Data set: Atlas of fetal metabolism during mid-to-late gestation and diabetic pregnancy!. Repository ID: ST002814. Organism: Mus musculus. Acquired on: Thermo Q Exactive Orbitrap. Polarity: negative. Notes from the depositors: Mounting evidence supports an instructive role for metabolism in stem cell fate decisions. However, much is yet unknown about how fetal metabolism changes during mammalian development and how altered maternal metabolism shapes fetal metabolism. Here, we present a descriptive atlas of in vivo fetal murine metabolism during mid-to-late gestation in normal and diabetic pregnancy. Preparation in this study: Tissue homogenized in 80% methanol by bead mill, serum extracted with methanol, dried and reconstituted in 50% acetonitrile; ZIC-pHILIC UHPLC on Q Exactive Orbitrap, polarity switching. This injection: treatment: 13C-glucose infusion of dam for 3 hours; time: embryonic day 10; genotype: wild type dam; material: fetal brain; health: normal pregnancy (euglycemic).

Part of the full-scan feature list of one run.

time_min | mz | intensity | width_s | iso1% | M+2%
11.66 | 196.9272 | 3.1e4 | 87 | - | -
11.66 | 279.0712 | 3.0e4 | 24 | - | -
11.66 | 524.9898 | 2.1e4 | 32 | 50 | -
11.66 | 166.0128 | 1.5e4 | 28 | - | -
11.66 | 199.1045 | 1.5e4 | 17 | - | -
11.66 | 301.0530 | 1.4e4 | 14 | - | -
11.66 | 526.9968 | 1.2e4 | 21 | - | -
11.72 | 233.0287 | 3.0e5 | 17 | - | -
11.72 | 521.9802 | 2.9e5 | 28 | 19 | 12
11.72 | 543.9484 | 1.8e5 | 32 | 32 | 16
11.72 | 234.0321 | 9.6e4 | 17 | - | -
11.72 | 145.0124 | 9.0e4 | 21 | - | -
11.72 | 235.0355 | 8.4e4 | 17 | - | -
11.72 | 271.4715 | 7.8e4 | 35 | 31 | -
11.72 | 236.0388 | 7.1e4 | 21 | 28 | -
11.72 | 641.9247 | 1.8e4 | 25 | - | -
11.72 | 147.0191 | 1.6e4 | 14 | - | -
11.78 | 274.8708 | 2.6e4 | 32 | - | -
11.78 | 565.9295 | 2.4e4 | 32 | 36 | -
11.78 | 268.0698 | 1.6e4 | 80 | - | -
11.78 | 663.9077 | 1.4e4 | 32 | - | -
11.84 | 171.0281 | 2.3e5 | 21 | - | -
11.84 | 196.8932 | 1.0e5 | 38 | - | -
11.84 | 173.0349 | 8.5e4 | 24 | - | -
11.84 | 172.0315 | 5.6e4 | 24 | - | -
11.84 | 127.0383 | 4.1e4 | 31 | - | -
11.84 | 174.0385 | 2.1e4 | 28 | - | -
11.84 | 240.8883 | 1.5e4 | 77 | - | -
11.84 | 128.0416 | 1.5e4 | 17 | - | -
11.84 | 197.8932 | 1.2e4 | 21 | - | -
11.84 | 129.0450 | 1.2e4 | 14 | - | -
11.84 | 194.9127 | 1.2e4 | 28 | - | -
11.84 | 175.0417 | 1.1e4 | 14 | - | -
11.84 | 214.9380 | 1.1e4 | 73 | - | -
11.89 | 117.9269 | 2.5e5 | 51 | 7 | -
11.89 | 140.9811 | 1.8e5 | 21 | - | -
11.89 | 144.9140 | 2.1e4 | 38 | - | -
11.89 | 139.9735 | 2.1e4 | 24 | - | -
11.89 | 264.9069 | 1.9e4 | 77 | - | -
11.89 | 290.0277 | 1.7e4 | 73 | - | -
11.89 | 236.9199 | 1.6e4 | 70 | - | -
11.89 | 167.9425 | 1.6e4 | 86 | - | -
11.89 | 194.8950 | 1.2e4 | 42 | - | -
11.96 | 272.8818 | 2.6e5 | 42 | - | -
11.96 | 195.9041 | 2.6e5 | 51 | 8 | -
11.96 | 143.9138 | 1.8e5 | 49 | - | -
11.96 | 192.9097 | 8.5e4 | 51 | - | -
11.96 | 196.9016 | 6.9e4 | 51 | - | -
11.96 | 118.9251 | 6.1e4 | 48 | - | -
11.96 | 273.8817 | 5.9e4 | 38 | - | -
11.96 | 485.1961 | 5.5e4 | 28 | - | -
11.96 | 140.9764 | 4.6e4 | 83 | - | -
11.96 | 216.8522 | 3.5e4 | 28 | - | -
11.96 | 99.9240 | 3.3e4 | 51 | - | -
11.96 | 222.9136 | 3.3e4 | 59 | - | -
11.96 | 290.8924 | 2.6e4 | 31 | - | -
11.96 | 316.8881 | 2.6e4 | 77 | - | -
11.96 | 274.8792 | 2.0e4 | 42 | - | -
11.96 | 421.1209 | 1.9e4 | 24 | - | -
11.96 | 134.8929 | 1.7e4 | 58 | - | -
11.96 | 156.9193 | 1.5e4 | 38 | - | -
11.96 | 294.8295 | 1.5e4 | 17 | - | -
11.96 | 242.9125 | 1.3e4 | 52 | - | -
11.96 | 273.8896 | 1.2e4 | 35 | - | -
11.96 | 312.9012 | 1.1e4 | 59 | - | -
11.96 | 241.0087 | 1.1e4 | 24 | - | -
12.01 | 323.1441 | 1.5e5 | 28 | 13 | -
12.01 | 114.9323 | 9.6e4 | 51 | - | -
12.01 | 156.9413 | 6.5e4 | 70 | - | -
12.01 | 224.9141 | 6.3e4 | 84 | - | -
12.01 | 176.9403 | 5.4e4 | 73 | - | -
12.01 | 192.9178 | 3.5e4 | 90 | - | -
12.01 | 350.8586 | 3.3e4 | 31 | - | -
12.01 | 180.9563 | 3.3e4 | 56 | - | -
12.01 | 204.9114 | 2.7e4 | 70 | - | -
12.01 | 116.9132 | 2.5e4 | 54 | - | -
12.01 | 345.1259 | 2.4e4 | 24 | - | -
12.01 | 258.8903 | 1.7e4 | 80 | - | -
12.01 | 187.9036 | 1.6e4 | 48 | - | -
12.01 | 116.9311 | 1.6e4 | 31 | - | -
12.01 | 216.9140 | 1.5e4 | 80 | - | -
12.01 | 194.8749 | 1.5e4 | 51 | - | -
12.01 | 270.8871 | 1.5e4 | 35 | - | -
12.01 | 236.8858 | 1.4e4 | 38 | - | -
12.07 | 158.9422 | 1.1e5 | 87 | - | -
12.07 | 188.9376 | 6.2e4 | 73 | - | -
12.07 | 140.9638 | 6.0e4 | 66 | 15 | 15
12.07 | 228.9304 | 3.4e4 | 56 | - | -
12.07 | 298.9118 | 2.6e4 | 41 | - | -
12.07 | 174.9161 | 2.1e4 | 90 | - | -
12.07 | 138.9087 | 2.0e4 | 42 | - | -
12.07 | 246.9284 | 1.9e4 | 49 | - | -
12.07 | 254.9180 | 1.9e4 | 56 | - | -
12.07 | 307.9935 | 1.9e4 | 80 | - | -
12.07 | 300.9012 | 1.5e4 | 45 | - | -
12.07 | 158.9742 | 1.4e4 | 56 | - | -
12.07 | 272.0173 | 1.2e4 | 73 | - | -
12.07 | 312.0094 | 1.2e4 | 49 | - | -
12.07 | 132.9825 | 1.1e4 | 24 | - | -
12.13 | 182.9556 | 6.6e4 | 90 | - | -
12.13 | 131.9921 | 2.5e4 | 21 | - | -
12.13 | 328.9233 | 2.2e4 | 63 | - | -
12.13 | 116.9412 | 1.9e4 | 34 | - | -
12.13 | 194.9378 | 1.3e4 | 21 | - | -
12.13 | 134.9712 | 1.2e4 | 56 | - | -
12.18 | 200.9410 | 2.0e4 | 209 | - | -
12.18 | 260.9088 | 1.3e4 | 128 | - | -
12.18 | 182.9812 | 1.3e4 | 21 | - | -
12.25 | 112.0022 | 1.9e5 | 21 | - | -
12.25 | 183.9870 | 1.2e5 | 21 | - | -
12.25 | 210.0028 | 4.4e4 | 17 | - | -
12.25 | 327.0299 | 2.4e4 | 17 | - | -
12.25 | 281.0205 | 2.1e4 | 40 | - | -
12.25 | 309.0512 | 2.0e4 | 40 | - | -
12.25 | 305.0356 | 1.9e4 | 17 | - | -
12.25 | 269.0222 | 1.3e4 | 17 | - | -
12.30 | 172.9562 | 3.2e5 | 41 | - | -
12.30 | 287.0376 | 7.7e4 | 23 | - | -
12.30 | 145.0896 | 4.7e4 | 13 | - | -
12.30 | 154.9455 | 4.7e4 | 27 | - | -
12.30 | 265.0436 | 4.0e4 | 23 | - | -
12.30 | 291.0536 | 3.9e4 | 23 | - | -
12.30 | 243.0798 | 3.9e4 | 40 | - | -
12.30 | 285.0363 | 3.4e4 | 43 | - | -
12.30 | 173.9559 | 3.1e4 | 44 | - | -
12.30 | 476.1425 | 2.8e4 | 20 | - | -
12.30 | 455.1243 | 2.3e4 | 17 | - | -
12.30 | 145.0756 | 2.2e4 | 30 | - | -
12.30 | 433.1291 | 1.8e4 | 20 | - | -
12.30 | 303.0111 | 1.5e4 | 14 | - | -
12.30 | 194.9329 | 1.3e4 | 44 | - | -
12.30 | 301.0637 | 1.2e4 | 29 | - | -
12.35 | 313.1841 | 2.9e5 | 17 | 13 | -
12.35 | 185.0889 | 2.9e5 | 23 | 6 | -
12.35 | 154.0603 | 2.5e5 | 20 | 7 | 9
12.35 | 115.9189 | 1.5e5 | 20 | - | -
12.35 | 229.0789 | 1.1e5 | 23 | - | -
12.35 | 245.0220 | 1.1e5 | 20 | - | -
12.35 | 203.0870 | 1.1e5 | 43 | - | -
12.35 | 243.0736 | 9.3e4 | 16 | - | -
12.35 | 433.1421 | 8.5e4 | 16 | - | -
12.35 | 219.0647 | 8.1e4 | 30 | - | -
12.35 | 291.2023 | 7.8e4 | 16 | - | -
12.35 | 241.0847 | 7.1e4 | 17 | - | -
12.35 | 356.1843 | 6.6e4 | 20 | - | -
12.35 | 251.0610 | 6.3e4 | 20 | - | -
12.35 | 385.0138 | 6.1e4 | 17 | - | -
12.35 | 118.0491 | 6.0e4 | 20 | - | -
12.35 | 411.1478 | 5.8e4 | 16 | - | -
12.35 | 146.0936 | 5.7e4 | 16 | - | -
12.35 | 223.0864 | 4.7e4 | 36 | - | -
12.35 | 238.1069 | 3.8e4 | 93 | - | -
12.35 | 353.1762 | 3.8e4 | 16 | - | -
12.35 | 347.1592 | 3.6e4 | 20 | - | -
12.35 | 281.0294 | 3.6e4 | 20 | - | -
12.35 | 201.0319 | 3.5e4 | 20 | - | -
12.35 | 419.1477 | 3.4e4 | 13 | - | -
12.35 | 334.1401 | 3.1e4 | 23 | - | -
12.35 | 139.0052 | 2.9e4 | 30 | - | -
12.35 | 212.0873 | 2.7e4 | 33 | - | -
12.35 | 427.1251 | 2.7e4 | 20 | - | -
12.35 | 343.0323 | 2.5e4 | 33 | - | -
12.35 | 233.1015 | 2.5e4 | 30 | - | -
12.35 | 340.1820 | 2.2e4 | 16 | - | -
12.35 | 363.0196 | 2.2e4 | 27 | - | -
12.35 | 459.2760 | 2.1e4 | 13 | - | -
12.35 | 269.0595 | 2.0e4 | 36 | - | -
12.35 | 116.9192 | 2.0e4 | 37 | - | -
12.35 | 188.0912 | 2.0e4 | 40 | - | -
12.35 | 397.1656 | 1.9e4 | 13 | - | -
12.35 | 413.1309 | 1.9e4 | 26 | - | -
12.35 | 205.0849 | 1.8e4 | 36 | - | -
12.35 | 226.1069 | 1.7e4 | 73 | - | -
12.35 | 267.0352 | 1.7e4 | 13 | - | -
12.35 | 210.9902 | 1.4e4 | 14 | - | -
12.35 | 328.0147 | 1.4e4 | 34 | - | -
12.35 | 132.9217 | 1.4e4 | 13 | - | -
12.35 | 208.9330 | 1.3e4 | 14 | - | -
12.41 | 209.0075 | 1.9e5 | 20 | 9 | -
12.41 | 170.9951 | 1.5e5 | 302 | - | -
12.41 | 331.1819 | 8.9e4 | 20 | 26 | -
12.41 | 269.0717 | 4.7e4 | 27 | - | -
12.41 | 100.9319 | 4.1e4 | 23 | - | -
12.41 | 371.1742 | 3.9e4 | 20 | - | -
12.41 | 96.9584 | 3.9e4 | 27 | - | -
12.41 | 351.1811 | 3.5e4 | 23 | - | -
12.41 | 345.0582 | 3.4e4 | 23 | - | -
12.41 | 278.9190 | 2.6e4 | 67 | - | -
12.41 | 175.0231 | 2.6e4 | 27 | - | -
12.41 | 381.2011 | 2.5e4 | 73 | - | -
12.41 | 170.0805 | 1.8e4 | 409 | - | -
12.41 | 245.0529 | 1.7e4 | 13 | - | -
12.41 | 356.8960 | 1.6e4 | 81 | - | -
12.41 | 164.0335 | 1.4e4 | 34 | - | -
12.41 | 690.0536 | 1.3e4 | 13 | - | -
12.41 | 201.0751 | 1.3e4 | 246 | - | -
12.41 | 143.0808 | 1.3e4 | 13 | - | -
12.41 | 165.0627 | 1.2e4 | 13 | - | -
12.41 | 260.1277 | 1.1e4 | 340 | - | -
12.47 | 198.9868 | 4.9e4 | 20 | - | -
12.47 | 483.9823 | 4.6e4 | 26 | - | -
12.47 | 225.9978 | 4.5e4 | 20 | - | -
12.47 | 138.9857 | 2.7e4 | 118 | - | -
12.47 | 184.0596 | 2.5e4 | 59 | - | -
12.47 | 140.0699 | 2.3e4 | 240 | - | -
12.47 | 182.8953 | 2.2e4 | 27 | - | -
12.47 | 234.0029 | 1.9e4 | 16 | - | -
12.47 | 457.0174 | 1.6e4 | 23 | - | -
12.47 | 252.0136 | 1.5e4 | 16 | - | -
12.47 | 240.1420 | 1.4e4 | 389 | - | -
12.47 | 215.0909 | 1.4e4 | 69 | - | -
12.47 | 425.0241 | 1.4e4 | 20 | - | -
12.47 | 630.0739 | 1.3e4 | 16 | - | -
12.47 | 235.1800 | 1.2e4 | 107 | - | -
12.52 | 440.0187 | 2.5e5 | 23 | 14 | -
12.52 | 320.1242 | 1.7e5 | 13 | - | -
12.52 | 110.0228 | 1.4e5 | 9 | - | -
12.52 | 462.0009 | 1.1e5 | 26 | 12 | -
12.52 | 182.9903 | 8.0e4 | 26 | - | -
12.52 | 531.1469 | 7.7e4 | 19 | 21 | -
12.52 | 488.1343 | 7.5e4 | 19 | 35 | -
12.52 | 182.9543 | 6.7e4 | 262 | - | -
12.52 | 461.9871 | 6.0e4 | 22 | 32 | -
12.52 | 440.0057 | 5.8e4 | 22 | 23 | -
12.52 | 510.1138 | 4.9e4 | 19 | 33 | -
12.52 | 173.0073 | 4.9e4 | 29 | - | -
12.52 | 504.1120 | 4.3e4 | 16 | - | -
12.52 | 510.1290 | 4.0e4 | 20 | - | -
12.52 | 302.1087 | 3.6e4 | 13 | - | -
12.52 | 526.0925 | 3.4e4 | 19 | - | -
12.52 | 537.9971 | 2.8e4 | 22 | - | -
12.52 | 503.9997 | 2.7e4 | 16 | - | -
12.52 | 455.9831 | 2.4e4 | 13 | - | -
12.52 | 477.9636 | 2.2e4 | 19 | - | -
12.52 | 651.1050 | 2.2e4 | 19 | - | -
12.52 | 441.9947 | 2.2e4 | 16 | - | -
12.52 | 559.9773 | 2.1e4 | 19 | - | -
12.52 | 575.1107 | 2.0e4 | 19 | - | -
12.52 | 158.0804 | 1.8e4 | 404 | - | -
12.52 | 188.9925 | 1.6e4 | 20 | - | -
12.52 | 191.0468 | 1.3e4 | 40 | - | -
12.57 | 418.0371 | 3.0e5 | 19 | 16 | 5
12.57 | 641.1284 | 2.7e5 | 13 | 28 | 13
12.57 | 663.1113 | 2.7e5 | 13 | 28 | 11
12.57 | 216.0496 | 2.5e5 | 19 | 12 | -
12.57 | 419.9853 | 1.8e5 | 19 | 24 | -
12.57 | 364.0242 | 1.7e5 | 22 | 13 | -
12.57 | 424.0338 | 1.7e5 | 19 | 14 | -
12.57 | 111.0070 | 1.4e5 | 22 | - | -
12.57 | 146.0440 | 1.3e5 | 19 | - | -
12.57 | 128.5255 | 1.2e5 | 19 | - | -
12.57 | 685.0930 | 8.5e4 | 19 | - | -
12.57 | 324.0738 | 7.4e4 | 19 | 24 | -
12.57 | 502.0103 | 7.3e4 | 19 | - | -
12.57 | 358.0165 | 7.3e4 | 19 | - | -
12.57 | 172.0597 | 6.4e4 | 19 | - | -
12.57 | 137.5308 | 6.2e4 | 16 | - | -
12.57 | 80.0153 | 6.1e4 | 19 | - | -
12.57 | 423.0369 | 5.1e4 | 19 | - | -
12.57 | 284.0394 | 4.6e4 | 16 | - | -
12.57 | 490.1222 | 4.5e4 | 19 | - | -
12.57 | 358.0068 | 4.3e4 | 19 | - | -
12.57 | 553.1304 | 4.1e4 | 22 | - | -
12.57 | 196.0596 | 4.0e4 | 19 | - | -
12.57 | 679.0780 | 3.3e4 | 13 | - | -
12.57 | 233.0288 | 3.1e4 | 19 | - | -
12.57 | 707.0702 | 3.1e4 | 16 | - | -
12.57 | 346.0566 | 3.0e4 | 19 | - | -
12.57 | 761.0873 | 2.9e4 | 13 | - | -
12.57 | 379.9988 | 2.4e4 | 22 | - | -
12.57 | 446.0156 | 2.4e4 | 19 | - | -
12.57 | 701.0595 | 2.3e4 | 13 | - | -
12.57 | 629.1239 | 2.2e4 | 16 | - | -
12.57 | 184.9885 | 2.1e4 | 92 | - | -
12.57 | 463.9763 | 1.8e4 | 19 | - | -
12.57 | 169.0855 | 1.5e4 | 476 | - | -
12.57 | 151.0383 | 1.5e4 | 166 | - | -
12.57 | 190.9901 | 1.2e4 | 23 | - | -
12.57 | 172.0234 | 1.1e4 | 19 | - | -
12.57 | 125.0590 | 1.1e4 | 355 | - | -
12.63 | 320.0237 | 3.8e4 | 19 | - | -
12.63 | 386.0061 | 3.4e4 | 22 | - | -
12.63 | 182.8970 | 3.3e4 | 19 | - | -
12.63 | 182.9295 | 2.9e4 | 101 | - | -
12.63 | 364.0119 | 2.6e4 | 23 | - | -
12.63 | 320.1365 | 2.4e4 | 16 | - | -
12.63 | 320.2156 | 2.2e4 | 19 | - | -
12.63 | 189.0387 | 1.8e4 | 16 | - | -
12.63 | 361.1485 | 1.8e4 | 209 | - | -
12.63 | 362.0289 | 1.7e4 | 16 | - | -
12.63 | 380.0270 | 1.6e4 | 13 | - | -
12.63 | 164.9821 | 1.4e4 | 66 | - | -
12.63 | 365.0142 | 1.2e4 | 30 | - | -
12.68 | 319.9937 | 7.8e4 | 23 | - | -
12.68 | 182.9458 | 3.0e4 | 23 | - | -
12.68 | 182.9733 | 2.8e4 | 506 | - | -
12.68 | 184.9510 | 2.1e4 | 106 | - | -
12.68 | 172.0962 | 1.4e4 | 332 | - | -
12.68 | 126.0543 | 1.4e4 | 124 | - | -
12.73 | 182.9871 | 6.9e4 | 19 | - | -
12.73 | 184.9306 | 2.4e4 | 46 | - | -
12.79 | 198.9525 | 6.3e4 | 177 | - | -
12.79 | 494.1710 | 4.2e4 | 19 | - | -
12.79 | 516.1540 | 3.6e4 | 16 | - | -
12.79 | 538.1363 | 2.0e4 | 13 | - | -
12.79 | 592.1477 | 1.7e4 | 13 | - | -
12.79 | 182.9758 | 1.7e4 | 203 | - | -
12.79 | 290.8921 | 1.3e4 | 64 | - | -
12.79 | 104.9983 | 1.2e4 | 152 | - | -
12.84 | 336.8964 | 1.6e4 | 99 | - | -
12.84 | 173.1160 | 1.3e4 | 60 | - | -
12.84 | 363.1719 | 1.3e4 | 13 | - | -
12.84 | 411.0874 | 1.2e4 | 137 | - | -
12.89 | 341.1898 | 5.8e4 | 19 | 13 | -
12.95 | 271.0799 | 1.7e5 | 30 | 8 | -
12.95 | 182.9901 | 6.7e4 | 85 | - | -
12.95 | 173.1269 | 5.4e4 | 23 | - | -
12.95 | 156.0760 | 4.0e4 | 26 | - | -
12.95 | 211.0585 | 3.7e4 | 30 | - | -
12.95 | 184.9510 | 2.1e4 | 126 | - | -
12.95 | 619.3013 | 1.8e4 | 17 | - | -
12.95 | 173.0718 | 1.5e4 | 13 | - | -
12.95 | 173.1126 | 1.4e4 | 23 | - | -
12.95 | 182.0079 | 1.4e4 | 17 | - | -
12.95 | 331.0080 | 1.3e4 | 27 | - | -
12.95 | 369.0562 | 1.3e4 | 30 | - | -
12.95 | 558.3002 | 1.3e4 | 17 | - | -
12.95 | 355.0536 | 1.2e4 | 30 | - | -
12.95 | 485.0231 | 1.1e4 | 27 | - | -
12.95 | 215.0801 | 1.1e4 | 27 | - | -
13.00 | 369.1957 | 2.7e5 | 20 | 13 | -
13.00 | 347.2140 | 2.0e5 | 20 | 14 | -
13.00 | 293.0617 | 1.5e5 | 33 | 9 | -
13.00 | 235.0773 | 1.1e5 | 33 | - | -
13.00 | 384.1902 | 8.3e4 | 30 | 16 | -
13.00 | 174.1001 | 7.9e4 | 26 | - | -
13.00 | 279.0671 | 7.3e4 | 33 | - | -
13.00 | 521.3246 | 6.8e4 | 17 | 18 | -
13.00 | 178.0580 | 6.5e4 | 30 | - | -
13.00 | 445.1904 | 6.2e4 | 20 | - | -
13.00 | 229.0603 | 6.1e4 | 33 | - | -
13.00 | 391.1778 | 5.8e4 | 23 | 13 | -
13.00 | 315.0432 | 5.4e4 | 37 | - | -
13.00 | 154.9455 | 5.3e4 | 252 | - | -
13.00 | 467.1726 | 4.0e4 | 23 | - | -
13.00 | 362.1458 | 3.8e4 | 33 | - | -
13.00 | 295.0319 | 2.8e4 | 33 | - | -
13.00 | 174.9530 | 2.8e4 | 242 | - | -
13.00 | 543.3080 | 2.7e4 | 17 | - | -
13.00 | 489.1552 | 2.7e4 | 20 | - | -
13.00 | 251.0927 | 2.7e4 | 30 | - | -
13.00 | 293.0495 | 2.6e4 | 33 | - | -
13.00 | 391.0380 | 2.3e4 | 36 | - | -
13.00 | 343.0614 | 2.1e4 | 33 | - | -
13.00 | 391.1651 | 2.1e4 | 23 | - | -
13.00 | 373.0637 | 1.8e4 | 30 | - | -
13.00 | 475.1604 | 1.7e4 | 17 | - | -
13.00 | 112.9356 | 1.6e4 | 33 | - | -
13.00 | 385.1595 | 1.5e4 | 23 | - | -
13.00 | 565.2904 | 1.5e4 | 13 | - | -
13.00 | 329.0695 | 1.3e4 | 23 | - | -
13.00 | 309.0267 | 1.3e4 | 27 | - | -
13.00 | 309.0356 | 1.3e4 | 30 | - | -
13.00 | 222.0830 | 1.2e4 | 27 | - | -
13.00 | 511.1361 | 1.2e4 | 17 | - | -
13.00 | 385.1709 | 1.2e4 | 17 | - | -
13.00 | 580.2826 | 1.1e4 | 13 | - | -
13.00 | 371.0383 | 1.1e4 | 23 | - | -
13.06 | 213.0826 | 7.9e4 | 33 | - | -
13.06 | 257.0853 | 5.8e4 | 30 | - | -
13.06 | 301.0490 | 5.4e4 | 37 | - | -
13.06 | 253.0752 | 5.0e4 | 33 | 15 | -
13.06 | 173.9558 | 4.0e4 | 256 | - | -
13.06 | 337.0254 | 1.8e4 | 33 | - | -
13.06 | 295.0408 | 1.4e4 | 27 | - | -
13.06 | 504.1485 | 1.2e4 | 27 | - | -
13.06 | 377.0355 | 1.1e4 | 27 | - | -
13.06 | 482.1661 | 1.1e4 | 23 | - | -
13.12 | 182.9352 | 7.0e4 | 70 | - | -
13.12 | 196.9744 | 6.1e4 | 20 | - | -
13.12 | 232.9231 | 4.1e4 | 163 | - | -
13.12 | 315.0309 | 2.3e4 | 33 | - | -
13.12 | 173.1089 | 2.0e4 | 33 | - | -
13.12 | 335.0242 | 1.4e4 | 33 | - | -
13.12 | 413.0197 | 1.2e4 | 30 | - | -
13.17 | 319.0469 | 2.2e4 | 33 | - | -
13.17 | 123.9447 | 2.2e4 | 17 | - | -
13.23 | 317.8721 | 2.3e4 | 20 | - | -
13.23 | 197.9562 | 1.8e4 | 146 | - | -
13.34 | 182.9800 | 2.4e4 | 30 | - | -
13.34 | 160.9678 | 1.1e4 | 156 | - | -
13.40 | 182.9555 | 6.3e4 | 21 | - | -
13.40 | 258.9196 | 2.9e4 | 188 | - | -
13.40 | 320.8940 | 1.4e4 | 107 | - | -
13.45 | 167.9425 | 1.2e4 | 274 | - | -
13.51 | 449.1024 | 6.4e4 | 17 | 22 | -
13.51 | 136.9603 | 4.3e4 | 262 | - | -
13.51 | 220.9346 | 3.3e4 | 134 | - | -
13.51 | 285.0954 | 2.1e4 | 27 | - | -
13.51 | 184.9362 | 1.6e4 | 51 | - | -
